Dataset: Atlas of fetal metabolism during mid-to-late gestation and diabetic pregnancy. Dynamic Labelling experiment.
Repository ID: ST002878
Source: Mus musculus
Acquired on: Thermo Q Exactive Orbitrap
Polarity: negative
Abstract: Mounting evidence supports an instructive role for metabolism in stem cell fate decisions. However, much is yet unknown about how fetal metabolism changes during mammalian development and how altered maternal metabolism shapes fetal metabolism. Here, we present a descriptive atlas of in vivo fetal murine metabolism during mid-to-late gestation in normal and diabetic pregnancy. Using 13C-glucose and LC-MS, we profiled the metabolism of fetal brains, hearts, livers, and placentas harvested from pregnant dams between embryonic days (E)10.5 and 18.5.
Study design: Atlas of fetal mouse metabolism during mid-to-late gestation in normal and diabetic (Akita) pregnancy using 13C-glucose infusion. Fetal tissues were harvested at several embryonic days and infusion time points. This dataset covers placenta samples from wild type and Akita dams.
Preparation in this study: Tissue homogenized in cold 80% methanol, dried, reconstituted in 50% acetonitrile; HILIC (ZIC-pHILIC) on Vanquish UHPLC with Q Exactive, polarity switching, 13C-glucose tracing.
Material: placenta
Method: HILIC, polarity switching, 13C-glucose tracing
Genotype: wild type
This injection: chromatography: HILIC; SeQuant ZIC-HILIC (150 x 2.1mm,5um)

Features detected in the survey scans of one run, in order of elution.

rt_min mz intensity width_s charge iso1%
9.15 559.023 2.1e4 13 - -
9.15 199.133 1.6e4 29 - -
9.21 356.998 2.4e5 16 1 21
9.21 298.045 1.1e5 16 - -
9.21 493.999 9.1e4 13 - -
9.21 356.860 8.5e4 26 - -
9.21 378.980 7.3e4 23 - -
9.21 396.022 6.8e4 13 - -
9.21 363.018 5.6e4 13 - -
9.21 341.087 4.4e4 13 - -
9.21 272.947 4.4e4 16 - -
9.21 476.957 3.9e4 20 - -
9.21 133.005 3.1e4 16 - -
9.21 360.875 2.8e4 20 - -
9.21 125.899 2.7e4 48 - -
9.21 352.860 1.9e4 20 - -
9.26 336.886 1.3e5 26 - -
9.26 316.953 1.1e5 23 1 24
9.26 72.992 9.8e4 16 - -
9.26 252.972 8.3e4 16 - -
9.26 90.026 8.3e4 16 - -
9.26 118.950 7.9e4 83 - -
9.26 387.116 7.1e4 13 - -
9.26 254.936 6.9e4 16 - -
9.26 308.991 6.7e4 10 - -
9.26 72.016 6.3e4 13 - -
9.26 119.016 5.2e4 13 - -
9.26 136.961 5.0e4 83 - -
9.26 318.876 4.8e4 30 - -
9.26 260.124 3.6e4 13 - -
9.26 91.030 3.6e4 17 - -
9.26 84.008 1.8e4 366 - -
9.31 236.987 1.8e5 17 - -
9.31 314.964 1.5e5 13 1 25
9.31 349.021 8.1e4 17 - -
9.31 276.894 6.7e4 33 - -
9.31 565.010 6.4e4 26 - -
9.31 392.941 3.9e4 20 - -
9.31 235.991 3.7e4 23 - -
9.31 428.014 3.6e4 46 - -
9.31 313.968 3.5e4 13 - -
9.31 315.957 3.0e4 16 - -
9.31 238.993 2.8e4 20 - -
9.31 456.845 2.6e4 23 - -
9.31 782.141 1.5e4 13 - -
9.31 381.990 1.4e4 17 - -
9.37 171.999 1.2e5 13 - -
9.37 279.566 9.5e4 16 - -
9.37 582.121 6.5e4 13 - -
9.37 238.910 5.6e4 30 - -
9.37 220.899 5.4e4 33 - -
9.37 260.892 3.8e4 70 - -
9.37 358.886 3.7e4 43 - -
9.37 396.853 3.2e4 40 - -
9.37 476.819 2.6e4 17 - -
9.37 340.875 2.6e4 53 - -
9.37 294.905 2.1e4 73 - -
9.43 293.046 1.9e5 13 - -
9.43 387.009 1.1e5 13 - -
9.43 135.023 1.0e5 13 - -
9.43 408.991 7.9e4 13 - -
9.43 497.054 7.1e4 13 - -
9.43 294.049 7.0e4 13 - -
9.43 199.000 5.6e4 17 - -
9.43 313.171 4.4e4 13 - -
9.43 280.909 3.9e4 40 - -
9.43 125.899 2.1e4 13 - -
9.43 236.873 2.0e4 20 - -
9.48 422.025 1.9e5 13 - -
9.48 75.007 1.7e5 36 - -
9.48 228.996 1.5e5 13 - -
9.48 319.043 1.2e5 16 1 21
9.48 157.010 9.5e4 16 - -
9.48 307.150 8.9e4 17 - -
9.48 306.939 6.6e4 23 - -
9.48 326.973 6.5e4 17 - -
9.48 444.090 6.0e4 13 - -
9.48 348.954 5.8e4 13 - -
9.48 346.947 5.7e4 23 - -
9.48 99.924 5.7e4 36 - -
9.48 139.042 4.7e4 23 - -
9.48 187.108 4.4e4 13 - -
9.48 312.977 3.8e4 23 - -
9.48 256.952 3.7e4 20 - -
9.48 406.913 3.1e4 20 - -
9.48 138.038 2.9e4 23 - -
9.48 883.148 2.7e4 13 - -
9.48 182.012 2.0e4 20 - -
9.48 145.097 1.7e4 40 - -
9.54 763.189 2.2e5 23 1 24
9.54 310.988 1.3e5 30 - -
9.54 242.033 7.1e4 16 - -
9.54 135.033 6.5e4 26 - -
9.54 466.941 6.2e4 33 - -
9.54 503.161 5.9e4 23 - -
9.54 687.195 3.8e4 16 - -
9.54 182.996 3.6e4 20 - -
9.54 389.956 3.6e4 20 - -
9.54 351.037 3.3e4 17 - -
9.54 309.992 3.2e4 43 - -
9.54 73.914 3.0e4 13 - -
9.54 785.171 2.7e4 13 - -
9.54 671.233 2.0e4 13 - -
9.54 274.962 1.7e4 16 - -
9.54 86.023 1.7e4 248 - -
9.59 390.953 1.7e5 23 - -
9.59 685.005 1.5e5 16 1 35
9.59 282.020 1.4e5 13 - -
9.59 338.988 1.3e5 16 - -
9.59 504.083 9.4e4 16 - -
9.59 449.033 8.0e4 13 - -
9.59 79.956 7.9e4 16 - -
9.59 262.993 7.3e4 13 - -
9.59 593.048 7.0e4 13 - -
9.59 240.547 5.1e4 16 - -
9.59 706.987 4.8e4 13 - -
9.59 360.970 4.7e4 13 - -
9.59 609.009 4.2e4 13 - -
9.59 641.920 3.3e4 13 - -
9.59 468.930 3.3e4 20 - -
9.59 806.233 2.5e4 16 - -
9.59 567.153 2.3e4 13 - -
9.59 125.096 2.1e4 52 - -
9.59 580.077 2.0e4 13 - -
9.59 194.996 1.6e4 27 - -
9.59 199.096 1.6e4 222 - -
9.59 199.946 1.4e4 27 - -
9.64 289.115 1.5e5 13 - -
9.64 535.035 1.4e5 23 - -
9.64 549.951 1.2e5 16 - -
9.64 647.928 1.1e5 16 - -
9.64 565.954 1.1e5 13 - -
9.64 426.063 6.9e4 13 - -
9.64 543.943 6.3e4 13 - -
9.64 78.955 5.9e4 23 - -
9.64 583.964 5.8e4 13 - -
9.64 739.057 5.0e4 13 - -
9.64 669.909 4.0e4 13 - -
9.64 398.954 3.6e4 23 - -
9.64 323.028 3.1e4 13 - -
9.64 513.973 3.0e4 13 - -
9.64 767.244 2.7e4 26 - -
9.64 270.028 2.5e4 68 - -
9.64 99.044 2.3e4 403 - -
9.64 261.067 2.1e4 49 - -
9.64 133.990 1.9e4 103 - -
9.70 388.965 2.4e5 30 1 9
9.70 296.007 1.8e5 72 1 11
9.70 239.003 1.4e5 36 - -
9.70 316.980 1.1e5 30 - -
9.70 338.886 8.0e4 64 - -
9.70 387.968 6.1e4 30 - -
9.70 200.942 5.0e4 83 - -
9.70 238.006 3.6e4 30 - -
9.70 208.028 2.7e4 16 - -
9.70 315.984 2.4e4 26 - -
9.70 114.935 2.0e4 27 - -
9.70 337.890 1.8e4 57 - -
9.70 465.945 1.7e4 16 - -
9.76 132.029 2.2e5 14 - -
9.76 272.883 1.7e5 70 - -
9.76 195.905 1.3e5 44 - -
9.76 175.035 1.1e5 14 - -
9.76 384.032 8.7e4 14 - -
9.76 271.999 7.6e4 17 - -
9.76 117.927 7.0e4 30 - -
9.76 260.909 6.0e4 70 - -
9.76 274.872 5.1e4 40 - -
9.76 105.935 4.5e4 43 - -
9.76 211.000 4.2e4 14 - -
9.76 364.081 4.1e4 20 - -
9.76 192.910 3.9e4 50 - -
9.76 273.882 3.6e4 41 - -
9.76 196.902 3.4e4 41 - -
9.76 291.083 3.2e4 27 - -
9.76 254.990 3.1e4 16 - -
9.76 313.034 3.0e4 85 - -
9.76 176.942 2.8e4 90 - -
9.76 253.923 2.8e4 34 - -
9.76 325.183 2.0e4 44 - -
9.81 536.067 1.6e5 17 - -
9.81 402.079 7.3e4 13 - -
9.81 246.061 7.2e4 13 - -
9.81 158.081 3.9e4 13 - -
9.81 372.857 3.5e4 30 - -
9.81 356.897 2.5e4 60 - -
9.81 380.868 2.2e4 67 - -
9.81 408.878 1.9e4 27 - -
9.81 348.911 1.8e4 23 - -
9.87 356.998 2.0e5 13 1 18
9.87 519.051 1.8e5 13 - -
9.87 378.980 1.7e5 13 - -
9.87 414.976 1.3e5 13 - -
9.87 265.972 1.3e5 16 - -
9.87 199.000 1.1e5 16 - -
9.87 282.028 1.1e5 23 - -
9.87 416.965 9.7e4 13 - -
9.87 166.974 9.5e4 16 - -
9.87 281.004 7.4e4 13 - -
9.87 469.043 7.3e4 13 - -
9.87 445.014 6.7e4 10 - -
9.87 300.978 6.7e4 16 - -
9.87 138.979 5.3e4 13 - -
9.87 304.060 4.8e4 13 - -
9.87 168.989 4.6e4 13 - -
9.87 470.109 4.5e4 20 - -
9.87 545.038 4.1e4 13 - -
9.87 343.950 4.1e4 20 - -
9.87 247.962 3.7e4 20 - -
9.87 205.034 3.0e4 13 - -
9.87 362.995 3.0e4 27 - -
9.87 330.022 2.8e4 20 - -
9.87 272.088 2.4e4 37 - -
9.87 169.984 2.2e4 13 - -
9.87 184.060 1.5e4 34 - -
9.87 229.071 1.4e4 44 - -
9.92 340.939 1.5e5 23 - -
9.92 209.029 1.5e5 16 - -
9.92 244.952 1.3e5 20 - -
9.92 118.997 5.0e4 13 - -
9.92 418.917 2.5e4 13 - -
9.92 259.011 2.4e4 40 - -
9.92 103.998 1.6e4 243 - -
9.92 259.913 1.5e4 64 - -
9.92 331.071 1.4e4 37 - -
9.98 312.890 2.1e5 34 - -
9.98 742.067 1.5e5 13 - -
9.98 274.140 1.1e5 17 - -
9.98 201.135 1.0e5 17 - -
9.98 294.880 9.1e4 34 - -
9.98 330.901 7.4e4 44 - -
9.98 286.012 6.8e4 74 - -
9.98 175.945 3.7e4 73 - -
9.98 390.867 3.4e4 30 - -
9.98 236.910 3.1e4 64 - -
9.98 313.890 3.0e4 34 - -
9.98 149.008 2.3e4 17 - -
9.98 166.060 1.5e4 31 - -
9.98 141.002 1.5e4 27 - -
10.03 288.959 1.9e5 17 - -
10.03 366.936 1.7e5 17 - -
10.03 229.951 1.5e5 17 - -
10.03 827.266 1.4e5 20 1 35
10.03 196.928 6.1e4 70 - -
10.03 392.076 5.7e4 14 - -
10.03 304.918 5.4e4 14 - -
10.03 291.969 5.4e4 14 - -
10.03 369.946 5.3e4 14 - -
10.03 316.033 5.3e4 17 - -
10.03 235.912 5.1e4 40 - -
10.03 349.053 4.8e4 23 - -
10.03 158.943 3.8e4 77 - -
10.03 263.041 3.6e4 34 - -
10.03 295.966 3.4e4 34 - -
10.03 357.106 2.6e4 17 - -
10.03 256.895 2.5e4 37 - -
10.03 322.929 2.2e4 14 - -
10.03 925.242 2.2e4 20 - -
10.03 198.936 1.9e4 34 - -
10.03 305.215 1.8e4 215 - -
10.03 300.902 1.7e4 37 - -
10.03 145.013 1.5e4 30 - -
10.03 312.903 1.5e4 34 - -
10.03 94.976 1.4e4 44 - -
10.03 121.039 1.4e4 34 - -
10.03 218.910 1.4e4 27 - -
10.03 295.879 1.3e4 27 - -
10.03 297.152 1.2e4 24 - -
10.09 402.010 1.5e5 14 - -
10.09 206.967 1.3e5 17 - -
10.09 168.980 9.0e4 17 - -
10.09 243.061 7.1e4 14 - -
10.09 224.915 5.2e4 48 - -
10.09 287.962 4.5e4 14 - -
10.09 304.944 4.3e4 14 - -
10.09 326.926 3.6e4 14 - -
10.09 307.994 3.4e4 57 - -
10.09 162.959 2.9e4 24 - -
10.09 103.002 2.1e4 27 - -
10.09 240.889 1.7e4 37 - -
10.09 377.141 1.3e4 24 - -
10.09 386.034 1.2e4 17 - -
10.15 288.083 6.6e4 17 - -
10.15 208.933 4.2e4 21 - -
10.15 173.956 4.1e4 38 - -
10.15 360.868 3.2e4 54 - -
10.15 307.150 2.7e4 21 - -
10.15 298.876 2.3e4 70 - -
10.15 167.943 2.2e4 67 - -
10.15 396.864 1.8e4 27 - -
10.15 156.943 1.8e4 24 - -
10.15 408.890 1.7e4 50 - -
10.15 138.940 1.7e4 34 - -
10.15 347.986 1.5e4 21 - -
10.15 279.906 1.4e4 18 - -
10.15 470.008 1.1e4 17 - -
10.20 165.039 2.2e5 21 - -
10.20 313.003 1.9e5 17 - -
10.20 298.023 1.3e5 14 - -
10.20 281.004 1.1e5 14 - -
10.20 226.038 9.6e4 18 - -
10.20 229.046 8.7e4 14 - -
10.20 390.980 8.6e4 21 - -
10.20 247.056 6.8e4 14 - -
10.20 200.985 6.3e4 18 - -
10.20 318.988 3.8e4 17 - -
10.20 254.033 3.7e4 24 - -
10.20 194.939 3.2e4 34 - -
10.20 929.297 2.9e4 27 - -
10.20 204.912 2.9e4 30 - -
10.20 389.984 2.6e4 14 - -
10.20 236.921 2.4e4 37 - -
10.20 149.985 2.3e4 24 - -
10.20 438.845 1.8e4 34 - -
10.20 244.905 1.7e4 24 - -
10.20 166.017 1.7e4 40 - -
10.20 258.903 1.6e4 34 - -
10.20 166.061 1.6e4 14 - -
10.20 233.923 1.5e4 14 - -
10.20 274.906 1.2e4 18 - -
10.26 338.066 2.4e5 14 - -
10.26 276.931 5.4e4 44 - -
10.26 188.938 3.0e4 41 - -
10.26 320.894 2.8e4 30 - -
10.26 358.879 2.1e4 28 - -
10.26 139.039 2.0e4 14 - -
10.26 150.969 1.8e4 14 - -
10.26 156.954 1.6e4 24 - -
10.26 206.949 1.4e4 21 - -
10.26 260.928 1.2e4 21 - -
10.32 287.953 2.4e5 14 - -
10.32 198.953 1.8e5 34 - -
10.32 236.023 1.7e5 14 - -
10.32 270.939 1.6e5 14 - -
10.32 138.986 1.1e5 14 - -
10.32 289.948 1.1e5 14 - -
10.32 209.975 9.6e4 14 - -
10.32 348.916 8.2e4 14 - -
10.32 205.034 7.5e4 14 - -
10.32 192.961 6.6e4 14 - -
10.32 290.946 6.5e4 14 - -
10.32 228.920 6.4e4 14 - -
10.32 197.957 4.8e4 28 - -
10.32 989.319 3.5e4 24 - -
10.32 199.953 1.9e4 206 - -
10.32 275.935 1.6e4 28 - -
10.32 219.939 1.2e4 14 - -
10.37 351.056 9.3e4 17 - -
10.37 204.998 3.8e4 27 - -
10.44 169.984 2.4e5 13 - -
10.44 244.952 2.0e5 17 - -
10.44 226.941 1.8e5 17 - -
10.44 156.935 1.3e5 17 - -
10.44 216.918 1.1e5 17 - -
10.44 322.929 9.5e4 13 - -
10.44 158.933 9.2e4 20 - -
10.44 148.963 8.0e4 17 - -
10.44 238.891 5.7e4 13 - -
10.44 229.951 5.0e4 17 - -
10.44 260.873 4.8e4 10 - -
10.44 238.900 4.8e4 17 - -
10.44 286.003 4.4e4 13 - -
10.44 224.905 3.3e4 17 - -
10.44 96.954 3.3e4 13 - -
10.44 258.991 3.0e4 17 - -
10.44 356.989 1.9e4 24 - -
10.49 535.083 2.1e5 13 - -
10.49 308.047 2.0e5 20 - -
10.49 330.891 1.7e5 17 - -
10.49 253.913 1.7e5 17 - -
10.49 98.963 1.5e5 13 - -
10.49 254.911 1.5e5 17 - -
10.49 348.902 1.3e5 20 - -
10.49 218.943 1.3e5 17 - -
10.49 97.958 1.2e5 13 - -
10.49 270.925 1.2e5 20 - -
10.49 175.936 9.3e4 13 - -
10.49 254.903 8.1e4 13 - -
10.49 96.962 7.6e4 13 - -
10.49 356.887 7.4e4 13 - -
10.49 535.584 6.7e4 13 - -
10.49 278.910 6.6e4 13 - -
10.49 156.925 5.6e4 13 - -
10.49 134.915 5.6e4 20 - -
10.49 426.878 2.9e4 13 - -
10.49 116.982 1.7e4 30 - -
10.49 120.936 1.5e4 13 - -
10.49 224.082 1.4e4 303 - -
10.54 306.066 1.6e5 13 - -
10.54 272.088 1.4e5 13 - -
10.54 753.076 1.4e5 17 1 31
10.54 649.099 1.3e5 16 1 30
10.54 304.060 9.9e4 13 - -
10.54 143.914 9.8e4 16 - -
10.54 99.924 8.4e4 13 - -
10.54 338.048 8.3e4 13 - -
10.54 822.230 8.0e4 16 - -
10.54 105.934 8.0e4 16 - -
10.54 134.893 6.2e4 23 - -
10.54 297.082 4.7e4 17 - -
